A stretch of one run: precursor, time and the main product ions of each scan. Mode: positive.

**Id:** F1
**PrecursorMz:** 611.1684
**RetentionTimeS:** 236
          MZ        Abund
-------------------------
     59.0613           59
    221.0871           29
    223.0737          115
    267.0013           94
    281.0477          129
    314.2797          273
    341.0150          320
    355.0728          812
    356.0705           36
    371.0992         1000
    371.1234           93
    429.0816          280
    445.1007          203
    551.3054          136
    566.9255           92
    567.2632           46
    574.9654          185

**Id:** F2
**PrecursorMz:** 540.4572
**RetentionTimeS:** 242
          MZ        Abund
-------------------------
    102.0885           55
    102.1284          685
    131.0786           50
    149.0943           51
    165.0936          202
    177.1078           61
    189.0868          130
    191.1070          362
    209.1157           87
    211.0941          135
    235.0961          314
    253.1077          571
    271.1223          156
    281.0529           91
    283.0507          107
    283.1999           55
    284.2019           46
    313.2706           48
    454.3026           47
    480.2805           48
    480.3109           80
    480.3313           48
    480.8613           48
    482.2513           36
    487.3656           36
    504.4268           49
    505.1102           37
    505.3737           37
    505.3983           94
    505.4290           37
    505.4589          143
    507.4381           41
    522.4041           37
    523.1140           37
    523.4015         1000
    523.4529           42

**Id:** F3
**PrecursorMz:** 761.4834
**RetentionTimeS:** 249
          MZ        Abund
-------------------------
    179.1067           31
    184.0726           31
    203.1410           14
    219.1738          652
    632.3324           14
    688.4047           21
    744.4539           84
    761.4869         1000

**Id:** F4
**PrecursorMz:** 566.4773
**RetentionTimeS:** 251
          MZ        Abund
-------------------------
     88.1125          280
    147.1180           14
    161.1334           14
    175.1488           13
    243.2086           15
    369.3517          544
    479.3674           55
    531.4028           12
    548.3855           13
    549.4999           11
    564.6937           16
    566.4730         1000

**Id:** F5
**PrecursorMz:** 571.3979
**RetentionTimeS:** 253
          MZ        Abund
-------------------------
    149.0739           13
    261.1339            5
    293.2803            9
    322.3062           12
    364.3164           37
    383.3299           13
    413.2655           89
    441.3501          256
    467.2302            5
    527.2233            7
    553.4041          127
    554.4539            6
    562.9224            8
    569.5969            9
    571.3974         1000

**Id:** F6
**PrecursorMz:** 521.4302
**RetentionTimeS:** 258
          MZ        Abund
-------------------------
     59.0632          117
    130.0950           10
    130.1595           11
    219.0791           11
    223.0635           19
    281.0494           30
    301.2168           12
    380.2332            5
    387.3122           12
    421.3026            5
    445.3631           12
    463.3700           19
    503.3546            6
    504.1638            5
    504.3072           12
    504.3396           11
    519.7692           12
    521.4319         1000

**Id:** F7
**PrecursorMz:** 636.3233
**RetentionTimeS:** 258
          MZ        Abund
-------------------------
    563.2350           21
    589.2842          109
    619.2923         1000
    636.3192          149

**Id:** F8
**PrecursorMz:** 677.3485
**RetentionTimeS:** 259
          MZ        Abund
-------------------------
     59.0626           29
    616.1809           75
    617.1786         1000
    677.3502          341

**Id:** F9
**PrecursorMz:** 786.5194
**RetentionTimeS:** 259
          MZ        Abund
-------------------------
    184.0722          494
    311.2547           34
    335.2580          935
    337.2739         1000
    465.2815           34
    482.2915           36
    597.4737           35
    597.5075           29
    645.5042           33
    724.9778           38
    751.4999          129
    768.5534           53
    769.5045          447

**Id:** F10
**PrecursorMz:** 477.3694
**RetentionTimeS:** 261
          MZ        Abund
-------------------------
     59.0628          243
     86.0717           39
     88.1134           11
    133.0922           13
    149.0220           17
    183.0397           11
    198.1461           12
    199.1426           26
    221.0948           16
    228.9982           48
    253.1451           13
    281.0641           14
    301.1355           40
    311.2275           15
    329.2557           20
    371.0968           21
    377.2779           11
    391.2834           70
    394.2562           11
    404.1953           17
    404.2166           22
    404.2805           17
    417.0898           11
    417.1359           23
    417.1618           75
    419.2242           28
    435.1407           12
    435.1660           29
    435.1908           12
    442.3311           47
    442.3750           23
    459.3306           49
    459.3674           36
    460.2818          115
    460.3357           42
    477.3729         1000

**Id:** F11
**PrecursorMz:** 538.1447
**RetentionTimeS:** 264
          MZ        Abund
-------------------------
     59.0618           93
    142.0251           24
    191.0023           48
    207.0314          486
    223.0624          966
    225.0419           24
    265.0211           41
    281.0507         1000
    283.0358           25
    297.0809          149
    299.0616          239
    326.9641           41
    341.0201           21
    397.3597           56
    397.3815           42
    415.0309           55
    462.4056           21
    479.3710           44
    480.2578           55
    503.0979           54
    503.1190           35
    520.3706           38
    521.1193          533
    538.1445          578

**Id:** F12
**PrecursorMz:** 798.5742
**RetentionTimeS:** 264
          MZ        Abund
-------------------------
    113.1316           15
    149.0227          118
    167.0340           46
    184.0728          119
    261.1493           23
    279.1590           53
    391.2841          701
    408.3107           33
    639.4987           21
    780.5532          255
    798.5638         1000

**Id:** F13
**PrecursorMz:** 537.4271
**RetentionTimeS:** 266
          MZ        Abund
-------------------------
     59.0615          107
     71.0620            6
     88.1139           12
    101.1097            6
    145.1133            7
    207.0336            7
    223.0685            7
    281.0443           24
    282.0553           20
    297.0917            6
    299.0520           11
    377.1432            9
    442.1268            7
    477.2097           10
    479.3723           17
    504.1141           10
    519.4207            8
    519.4858            5
    520.1326            5
    521.0992           17
    537.4244         1000

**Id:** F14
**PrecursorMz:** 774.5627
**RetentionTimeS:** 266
          MZ        Abund
-------------------------
    184.0716          160
    756.5545          565
    774.5565         1000

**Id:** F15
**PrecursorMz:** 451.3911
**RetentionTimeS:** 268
          MZ        Abund
-------------------------
     59.0627         1000
     60.0632           93
     60.0834           62
     88.1149           20
     95.0880           23
    102.1296           33
    114.0913          124
    239.1460           21
    261.9750           22
    350.3549           72
    368.1798           89
    389.2461           73
    390.9842           37
    391.1601           46
    391.2660          195
    392.2807           52
    433.3778           67
    434.3139           39
    434.3633           29

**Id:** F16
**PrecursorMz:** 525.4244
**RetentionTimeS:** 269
          MZ        Abund
-------------------------
     59.0618           68
     59.0678           51
     88.1122            7
    104.1025           11
    104.1118            7
    105.1079            7
    135.0655            8
    184.0742          147
    185.0750           71
    229.1172           16
    229.1407            5
    247.1357           11
    321.1912           19
    377.1492           27
    421.3683           21
    448.3023           15
    465.0914           23
    465.2969           15
    467.2688           15
    467.3206           15
    479.4611            8
    489.4641           46
    507.3518           39
    507.3705           24
    507.4405           52
    507.4626           24
    508.2253           31
    508.3040           39
    508.3342            8
    508.4260           34
    525.4233         1000

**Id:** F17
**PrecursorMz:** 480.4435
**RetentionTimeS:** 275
          MZ        Abund
-------------------------
     59.0619           40
     88.1127         1000
     89.1157          222
     90.1171           20
    139.0770           29
    167.0705           92
    167.9924          156
    177.0874           25
    179.0726           25
    223.0684           28
    238.1457           38
    281.0561           31
    319.3317           33
    336.1841           45
    337.1933           57
    337.3410           23
    338.1821          113
    339.2880           23
    360.3232           58
    362.1138           47
    363.1055          141
    364.1056           47
    385.3473           97
    403.3538          233
    417.3719           25
    419.1703           25
    420.1728          167
    420.3645           76
    427.3587          127
    439.1478           65
    439.3297           39
    445.3690          268
    452.4353           26
    462.2418           26
    463.3780          583

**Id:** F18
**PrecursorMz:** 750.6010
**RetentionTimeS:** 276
          MZ        Abund
-------------------------
    130.0941           21
    184.0707          206
    360.3112           26
    413.2643         1000
    472.3697           27
    609.4291           27
    617.1906           31

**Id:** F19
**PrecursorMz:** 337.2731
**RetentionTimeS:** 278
          MZ        Abund
-------------------------
     59.0628          713
     67.0566           17
     81.0703           15
     95.0871           19
    236.1674           20
    245.2209           14
    254.1521           15
    279.0928           40
    337.2736         1000

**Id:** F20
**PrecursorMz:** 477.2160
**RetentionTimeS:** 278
          MZ        Abund
-------------------------
     59.0624           35
    193.0399           23
    213.1623           29
    215.1416           84
    223.0508          142
    243.1756           32
    271.2041          154
    279.1134          266
    305.0330          120
    335.1778          497
    361.0970          365
    417.1602         1000
    477.2206           82

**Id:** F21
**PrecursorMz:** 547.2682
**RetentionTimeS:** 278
          MZ        Abund
-------------------------
     59.0616           82
     88.1172            9
    165.0860            6
    197.1052           14
    225.1456           41
    464.2105           42
    464.3200           42
    465.3622           32
    529.3522           11
    529.3798           45
    529.4366           11
    530.3488          102
    530.3776           73
    547.2728         1000

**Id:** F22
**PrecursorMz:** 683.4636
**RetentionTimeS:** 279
          MZ        Abund
-------------------------
     59.0635           53
    271.2060           19
    279.1125           26
    336.1727           16
    337.1914           20
    454.1350           37
    510.1955           76
    511.1894          131
    566.2394           31
    567.2487           93
    567.2773           23
    622.3066          102
    622.3305           34
    623.3149          772
    643.2934          283
    666.5148           16
    683.4600         1000

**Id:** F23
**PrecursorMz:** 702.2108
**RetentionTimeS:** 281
          MZ        Abund
-------------------------
    147.0658           16
    149.0449           14
    207.0318           37
    223.0637          140
    266.9995          105
    281.0513          182
    297.0835           97
    315.0929           33
    341.0197          268
    355.0713          594
    371.1022          613
    429.0898          453
    445.1214          445
    463.1304           19
    503.1098           19
    519.1401           44
    643.2916           44
    644.2961          103
    651.1467           21
    667.1754          174
    685.1860           31
    702.2147         1000

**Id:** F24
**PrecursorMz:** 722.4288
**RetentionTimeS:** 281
          MZ        Abund
-------------------------
    101.1079           26
    102.1286          302
    509.1866           46
    565.2473           39
    621.3115          613
    722.4280         1000

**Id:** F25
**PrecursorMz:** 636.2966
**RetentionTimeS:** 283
          MZ        Abund
-------------------------
    123.1164           26
    219.1733          176
    509.1781           54
    509.2020          107
    565.2374          226
    601.4803          234
    601.5564          117
    618.5233          178
    619.2985          237
    619.4382          592
    619.4815          444
    621.3128         1000
    636.3011          120

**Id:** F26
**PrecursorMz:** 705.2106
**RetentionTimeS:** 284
          MZ        Abund
-------------------------
    223.0649           56
    224.0656           40
    225.0610           30
    266.9998           33
    268.0017           34
    268.9983           36
    281.0522           55
    282.0509           46
    283.0509           46
    284.0506           27
    297.0849           26
    298.0837           27
    341.0175           55
    342.0211           75
    343.0161           99
    344.0167           58
    355.0689          111
    356.0717          180
    357.0674          191
    358.0699          149
    371.1016          108
    372.1023          202
    373.0985          199
    374.1008          163
    429.0885           42
    430.0878          107
    431.0867          149
    432.0875          184
    445.1229           35
    446.1186          112
    447.1191          128
    448.1212          162
    645.2978           50
    670.1733          155
    688.1794           27
    705.2146         1000

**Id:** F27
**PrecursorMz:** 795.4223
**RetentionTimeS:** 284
          MZ        Abund
-------------------------
    175.1189         1000
    337.2731          186
    339.2931           22
    361.2751          114
    735.2672           27
    777.5156           20
    795.4203          640

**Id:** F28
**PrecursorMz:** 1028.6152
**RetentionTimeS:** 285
          MZ        Abund
-------------------------
    391.2828           20
    509.1878           47
    565.2443           96
    621.3099         1000
    638.3357          448
   1028.6147          191

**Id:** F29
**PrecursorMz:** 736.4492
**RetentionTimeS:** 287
          MZ        Abund
-------------------------
    115.0868           30
    116.0281           70
    116.0822          123
    116.1078           49
    116.1439          642
    184.0741           94
    337.2641           23
    413.2651           25
    429.3821           32
    509.1905           29
    547.4722         1000
    566.2661           34
    595.4709           31
    617.1719           24
    621.3113          146
    621.4813           55
    622.3170           96
    623.3160          283
    638.1619           29
    676.2071           33
    676.5219           20
    695.2417           20
    701.4644           23
    701.5691           40
    719.4814          118
    719.5483          229
    734.1430           31

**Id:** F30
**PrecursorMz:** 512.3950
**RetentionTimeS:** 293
          MZ        Abund
-------------------------
    125.0588           59
    141.0548           35
    155.0686           23
    177.0919           21
    205.1236           19
    293.2068           22
    326.2202           25
    327.1971           55
    335.3312           93
    347.3315           18
    357.3163           24
    373.3421           81
    375.3263          176
    379.3517           37
    379.3728           22
    381.3372           57
    389.3413           95
    391.3567          191
    399.3306           28
    407.3542          358
    409.3322           39
    417.3353          130
    419.3541           94
    419.3791           28
    421.3678           81
    435.3458          571
    449.3637          142
    463.4201           32
    467.3692           22
    477.3571           41
    477.3776           26
    477.4140           25
    495.2350           25
    495.3719          233
    495.4218          161
    512.4003         1000

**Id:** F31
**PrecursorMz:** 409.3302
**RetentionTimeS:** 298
          MZ        Abund
-------------------------
     57.0718           41
     59.0627           25
     71.0882           59
    149.0233          775
    150.0266          393
    151.0749           93
    165.0881          103
    167.0324          119
    168.0392           77
    177.0933           86
    179.1075           38
    191.1049           55
    193.1191           21
    205.1235           80
    207.1409           35
    215.1387           45
    219.1387           56
    223.1339           35
    233.1533           31
    251.1575           38
    262.1474           33
    265.1810           42
    275.2015           71
    279.1595           43
    279.2013           32
    280.1677           45
    289.2127           35
    293.2065           65
    303.2404           31
    307.2260           84
    321.2523           31
    335.2464           27
    373.3056           70
    391.3243           94
    392.2867          639
    409.3306         1000

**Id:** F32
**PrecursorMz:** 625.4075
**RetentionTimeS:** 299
          MZ        Abund
-------------------------
     59.0601          173
    105.0688         1000
    121.0986          165
    349.2448          561
    519.3561          171
    563.2041          178
    590.4570          729
    608.5015          185

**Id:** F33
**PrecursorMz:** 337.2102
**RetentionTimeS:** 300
          MZ        Abund
-------------------------
     59.0628         1000
    279.0946           50
    337.2134          562

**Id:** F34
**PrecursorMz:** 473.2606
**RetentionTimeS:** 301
          MZ        Abund
-------------------------
     57.0745           14
     59.0627          125
     59.0706           32
    147.0212           22
    165.0304           35
    193.1066           25
    413.2655          511
    413.2982           43
    414.2574           37
    415.2548           12
    417.1417           18
    417.1626          181
    455.2792           13
    456.3920           38
    456.4198           64
    473.2614         1000

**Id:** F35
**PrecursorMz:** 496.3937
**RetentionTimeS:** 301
          MZ        Abund
-------------------------
     59.0620           33
     83.0897           26
    104.1058           42
    125.1359           26
    135.0802          262
    137.1343           29
    153.0549          103
    155.0690          125
    155.0909           26
    167.0690           36
    184.0730          194
    205.1882           42
    301.1506           31
    307.3025           49
    317.3120           39
    317.3259          141
    335.3325          213
    353.3405          113
    382.3411           62
    392.3604           51
    403.3570          125
    414.2669          318
    419.3360           52
    419.3563          413
    420.3575          273
    436.3486           74
    436.3670           37
    455.3122          398
    461.3469           48
    461.3662           93
    461.4170           45
    479.3722          275
    479.4034           54
    479.4388           54
    479.4863           26
    496.3996         1000

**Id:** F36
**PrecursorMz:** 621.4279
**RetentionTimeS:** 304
          MZ        Abund
-------------------------
    193.0414           11
    213.1639           10
    215.1409           18
    223.0501           56
    241.0604           12
    243.1745            8
    271.2067           38
    279.1175           57
    321.0261           12
    335.1772           56
    397.0645           13
    433.1443            6
    433.1660           10
    453.1247           96
    491.3709           11
    501.3279           12
    509.1818          284
    525.2249            9
    526.2378            7
    556.2785            9
    561.3348           15
    561.3539           12
    565.2470          210
    603.2954           10
    603.4271           15
    621.4240         1000

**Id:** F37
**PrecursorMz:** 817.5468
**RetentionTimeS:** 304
          MZ        Abund
-------------------------
    163.1116           37
    179.1070           13
    184.0741           27
    219.1754          102
    346.1733           14
    364.1853           27
    427.2715           12
    470.2307           47
    526.2952           42
    558.2486            9
    576.2708          104
    582.3561           24
    632.3287          112
    632.3638           18
    641.4936           13
    688.3938          416
    744.4589          105
    744.4963           25
    759.5070           14
    759.5703           38
    799.5346           13
    799.5841           22
    800.5074           66
    800.5425           18
    817.5466         1000

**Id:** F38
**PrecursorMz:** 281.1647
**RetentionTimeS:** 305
          MZ        Abund
-------------------------
    121.0256           40
    122.0303           41
    123.0341           29
    149.0222          609
    150.0257          832
    151.0276         1000
    205.0862           55
    206.0890           80
    207.0906          167
    281.1617          230

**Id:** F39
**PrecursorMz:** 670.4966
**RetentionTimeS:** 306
          MZ        Abund
-------------------------
    119.0853          190
    135.0822           36
    239.2359          152
    367.2911           26
    385.2958          460
    501.3606          262
    517.3522           22
    519.3689          736
    617.5169           45
    653.4438         1000
    653.5132           21

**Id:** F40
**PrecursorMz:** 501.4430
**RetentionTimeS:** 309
          MZ        Abund
-------------------------
     59.0626          171
    111.0924           94
    123.0847           24
    177.0595           26
    209.1493           19
    400.2903           13
    418.2753           59
    439.3493           56
    441.2684           27
    441.2921           14
    441.3114           20
    441.3266           25
    441.3535           27
    443.2883           20
    457.3623           65
    483.3241           14
    483.3489           14
    483.4093           35
    484.3552           57
    484.3779           35
    484.4130           28
    484.4511           35
    501.4370         1000

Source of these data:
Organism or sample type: Mus musculus
Sample: material: liver; genotype: knockout; method: QTOF positive mode; medium: high fat diet for 10 weeks
Study: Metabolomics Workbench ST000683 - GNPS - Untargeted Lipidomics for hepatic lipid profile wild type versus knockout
